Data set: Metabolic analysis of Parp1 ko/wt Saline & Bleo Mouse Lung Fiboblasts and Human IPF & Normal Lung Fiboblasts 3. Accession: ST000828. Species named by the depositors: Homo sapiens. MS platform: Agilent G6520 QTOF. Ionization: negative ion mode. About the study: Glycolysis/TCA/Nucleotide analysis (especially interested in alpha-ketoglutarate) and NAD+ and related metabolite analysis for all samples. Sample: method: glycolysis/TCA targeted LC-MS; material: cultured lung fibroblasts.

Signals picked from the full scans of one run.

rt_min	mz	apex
2.15	475.342	1.1e3
2.15	515.352	1.0e3
2.15	633.597	9.6e2
2.15	860.661	9.1e2
2.15	361.258	8.2e2
2.17	635.460	3.4e3
2.17	621.447	2.5e3
2.17	755.603	1.6e3
2.17	384.306	1.1e3
2.17	697.600	1.0e3
2.17	442.317	9.8e2
2.17	626.339	8.7e2
2.17	219.173	8.7e2
2.19	672.498	1.2e3
2.19	242.175	1.2e3
2.19	604.345	9.6e2
2.20	467.333	1.4e3
2.20	528.291	1.1e3
2.20	532.307	9.9e2
2.22	1176.235	1.9e3
2.24	508.338	8.7e2
2.24	205.159	7.8e2
2.25	441.308	2.7e3
2.25	466.324	2.3e3
2.25	383.222	2.0e3
2.25	718.621	1.5e3
2.25	695.629	1.3e3
2.25	493.350	1.3e3
2.25	467.329	1.2e3
2.25	336.327	1.0e3
2.25	298.273	9.2e2
2.25	553.334	8.0e2
2.27	440.306	2.9e3
2.27	309.222	2.3e3
2.27	185.111	2.3e3
2.27	430.373	2.0e3
2.27	733.609	1.7e3
2.27	331.263	1.4e3
2.27	60.017	1.4e3
2.27	663.513	1.1e3
